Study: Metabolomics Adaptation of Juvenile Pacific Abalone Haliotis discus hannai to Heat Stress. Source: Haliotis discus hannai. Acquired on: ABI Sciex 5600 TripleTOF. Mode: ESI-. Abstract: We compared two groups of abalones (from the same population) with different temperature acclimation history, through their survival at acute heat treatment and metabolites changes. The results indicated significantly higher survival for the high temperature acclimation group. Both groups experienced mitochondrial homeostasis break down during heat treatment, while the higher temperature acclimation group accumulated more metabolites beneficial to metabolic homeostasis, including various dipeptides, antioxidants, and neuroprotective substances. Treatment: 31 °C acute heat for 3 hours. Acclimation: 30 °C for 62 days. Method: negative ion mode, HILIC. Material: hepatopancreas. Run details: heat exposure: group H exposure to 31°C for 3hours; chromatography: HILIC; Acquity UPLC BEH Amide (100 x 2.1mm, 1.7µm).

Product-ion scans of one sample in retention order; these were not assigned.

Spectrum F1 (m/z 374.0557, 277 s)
79.958 = 6
124.007 = 100

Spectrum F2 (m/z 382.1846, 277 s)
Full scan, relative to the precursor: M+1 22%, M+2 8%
79.958 = 10
124.006 = 100

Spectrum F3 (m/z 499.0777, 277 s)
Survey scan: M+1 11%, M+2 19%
124.007 = 100
249.023 = 38

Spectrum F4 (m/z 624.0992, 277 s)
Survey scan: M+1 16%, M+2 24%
124.006 = 12
249.023 = 100
374.039 = 4

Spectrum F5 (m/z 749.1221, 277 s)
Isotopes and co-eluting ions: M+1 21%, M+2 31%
124.009 = 12
249.020 = 74
374.036 = 67
499.052 = 100
624.066 = 4

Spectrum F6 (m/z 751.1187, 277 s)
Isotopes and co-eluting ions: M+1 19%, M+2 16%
124.006 = 14
249.025 = 95
251.020 = 37
374.036 = 100
376.028 = 39
499.049 = 63
501.051 = 96
624.066 = 4
626.072 = 6

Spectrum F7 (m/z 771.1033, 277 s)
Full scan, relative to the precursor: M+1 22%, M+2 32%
124.006 = 8
249.020 = 15
251.018 = 8
271.005 = 29
374.033 = 11
376.044 = 8
396.016 = 53
499.052 = 15
501.042 = 19
521.033 = 100

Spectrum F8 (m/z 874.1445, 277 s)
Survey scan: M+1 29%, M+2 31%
124.006 = 10
249.025 = 17
374.039 = 7
499.052 = 100
624.069 = 59
749.077 = 6

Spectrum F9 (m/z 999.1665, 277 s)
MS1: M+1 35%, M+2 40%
124.004 = 9
249.018 = 15
499.049 = 26
624.066 = 67
749.081 = 100
874.092 = 11

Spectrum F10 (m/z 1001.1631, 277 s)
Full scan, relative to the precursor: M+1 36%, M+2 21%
124.004 = 11
249.023 = 21
251.020 = 4
499.040 = 17
501.035 = 11
624.069 = 44
625.067 = 6
626.058 = 61
749.073 = 61
750.085 = 6
751.078 = 100
874.100 = 4
876.092 = 13

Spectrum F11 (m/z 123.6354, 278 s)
79.959 = 100

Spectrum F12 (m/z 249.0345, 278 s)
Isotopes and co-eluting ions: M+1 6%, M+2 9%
79.958 = 15
124.007 = 100

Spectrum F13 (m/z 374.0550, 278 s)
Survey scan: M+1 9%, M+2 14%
79.955 = 7
124.007 = 100

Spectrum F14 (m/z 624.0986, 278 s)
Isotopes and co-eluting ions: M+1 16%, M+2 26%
124.006 = 8
249.020 = 100

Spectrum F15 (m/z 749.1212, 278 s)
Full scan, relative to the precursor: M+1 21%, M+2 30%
124.007 = 8
249.023 = 89
374.033 = 70
499.049 = 100

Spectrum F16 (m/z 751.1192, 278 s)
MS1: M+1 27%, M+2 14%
124.006 = 12
249.020 = 100
251.014 = 34
374.033 = 74
376.033 = 43
499.046 = 70
500.045 = 6
501.048 = 85
626.065 = 5

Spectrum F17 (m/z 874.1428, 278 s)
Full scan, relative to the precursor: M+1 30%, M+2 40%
124.007 = 10
249.023 = 13
374.036 = 8
499.052 = 100
624.066 = 64
749.073 = 4

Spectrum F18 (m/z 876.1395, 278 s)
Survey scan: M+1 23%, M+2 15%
124.007 = 13
249.020 = 12
374.039 = 10
376.031 = 5
499.052 = 100
500.058 = 7
501.045 = 70
624.062 = 44
626.061 = 61
751.067 = 5

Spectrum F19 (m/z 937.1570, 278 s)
124.007 = 98
249.025 = 100
250.028 = 9
251.018 = 5
624.059 = 10
749.077 = 9
874.100 = 13

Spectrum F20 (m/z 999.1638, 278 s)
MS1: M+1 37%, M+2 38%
124.006 = 11
249.020 = 19
499.049 = 13
624.062 = 59
749.081 = 100
874.096 = 9

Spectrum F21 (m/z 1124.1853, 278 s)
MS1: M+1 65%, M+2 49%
124.007 = 13
249.023 = 22
499.049 = 7
624.066 = 18
749.081 = 75
874.096 = 100
999.106 = 10

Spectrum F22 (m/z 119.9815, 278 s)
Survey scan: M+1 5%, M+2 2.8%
59.015 = 8
60.018 = 10
79.958 = 100

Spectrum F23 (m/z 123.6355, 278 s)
79.958 = 100

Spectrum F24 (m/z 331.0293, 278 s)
79.958 = 100
124.008 = 17

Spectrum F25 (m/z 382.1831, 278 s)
79.959 = 11
124.008 = 100

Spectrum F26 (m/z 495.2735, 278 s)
119.974 = 4
124.008 = 100

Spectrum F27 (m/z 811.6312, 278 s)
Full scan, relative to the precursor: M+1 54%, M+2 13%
124.008 = 100
249.023 = 77
251.023 = 8
374.036 = 6
499.053 = 13
624.066 = 15
749.078 = 45
750.089 = 6

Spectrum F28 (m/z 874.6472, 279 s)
124.008 = 56
249.021 = 47
374.034 = 12
375.040 = 5
499.050 = 100
500.055 = 54
624.073 = 32
625.067 = 43
749.074 = 8
750.082 = 6

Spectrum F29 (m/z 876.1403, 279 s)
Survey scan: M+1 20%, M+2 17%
124.006 = 20
249.021 = 20
251.016 = 8
374.042 = 9
376.028 = 7
499.050 = 74
500.058 = 8
501.048 = 100
624.059 = 30
625.071 = 6
626.066 = 77
751.087 = 8

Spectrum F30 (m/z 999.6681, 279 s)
124.009 = 85
126.005 = 4
249.021 = 100
250.020 = 7
251.021 = 8
374.042 = 8
499.050 = 36
500.046 = 15
501.045 = 15
624.066 = 90
625.071 = 52
626.069 = 15
749.081 = 62
750.086 = 96
874.101 = 9
875.103 = 15

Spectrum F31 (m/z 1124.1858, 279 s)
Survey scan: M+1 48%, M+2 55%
124.008 = 17
249.021 = 30
499.053 = 5
624.063 = 14
749.078 = 70
874.093 = 100
999.112 = 8

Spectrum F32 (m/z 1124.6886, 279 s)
124.006 = 52
249.018 = 100
499.047 = 6
624.070 = 11
625.053 = 5
749.081 = 49
750.086 = 23
874.101 = 53
875.103 = 65
999.089 = 5
1000.093 = 8

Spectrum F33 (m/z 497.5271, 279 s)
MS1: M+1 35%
81.955 = 20
111.997 = 17
122.971 = 20
124.008 = 100
125.011 = 20
126.008 = 60
127.105 = 17
233.084 = 17
236.020 = 17
372.207 = 20

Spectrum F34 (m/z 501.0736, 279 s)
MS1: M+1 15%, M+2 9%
124.008 = 100
126.003 = 23
249.023 = 23
251.016 = 20

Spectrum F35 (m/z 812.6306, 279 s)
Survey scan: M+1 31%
79.959 = 5
124.006 = 100
126.008 = 10
249.021 = 74
251.021 = 16
499.050 = 14
624.063 = 12
626.059 = 5
749.074 = 19
750.070 = 7
751.067 = 17

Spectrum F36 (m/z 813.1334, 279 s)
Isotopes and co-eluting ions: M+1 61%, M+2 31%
79.959 = 5
124.009 = 100
125.006 = 8
126.001 = 10
249.023 = 60
250.026 = 6
251.029 = 8
374.031 = 6
499.069 = 13
500.046 = 5
501.052 = 6
624.073 = 15
625.060 = 10
626.059 = 9
749.081 = 21
750.074 = 12
751.071 = 18
752.088 = 8

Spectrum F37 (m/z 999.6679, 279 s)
124.008 = 73
249.023 = 100
250.024 = 6
251.018 = 6
499.047 = 31
500.049 = 8
624.066 = 92
625.067 = 43
749.081 = 57
750.082 = 71
874.097 = 9
875.103 = 17

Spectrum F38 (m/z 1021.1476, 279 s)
79.959 = 4
124.012 = 14
125.003 = 5
126.001 = 5
248.250 = 4
249.016 = 48
249.174 = 4
250.026 = 5
250.148 = 4
251.023 = 10
270.989 = 4
374.015 = 4
386.102 = 4
396.008 = 5
499.053 = 24
500.068 = 10
521.020 = 14
623.172 = 5
624.066 = 44
625.064 = 41
646.054 = 49
749.074 = 43
750.070 = 56
751.202 = 4
752.932 = 4
753.523 = 4
758.708 = 4
770.163 = 4
771.056 = 100
771.325 = 4
772.067 = 5
874.085 = 10
875.115 = 10
896.059 = 14
999.107 = 10
1001.071 = 5

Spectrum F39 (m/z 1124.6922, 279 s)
124.006 = 47
249.021 = 100
250.022 = 6
499.053 = 5
624.063 = 13
749.078 = 34
750.082 = 30
874.106 = 28
875.103 = 55
999.112 = 7
1000.098 = 7

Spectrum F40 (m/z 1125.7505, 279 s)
124.009 = 30
249.023 = 61
250.020 = 8
251.018 = 10
624.063 = 6
626.059 = 7
749.074 = 27
750.082 = 8
751.063 = 39
874.097 = 27
875.107 = 9
876.093 = 100
1001.111 = 8
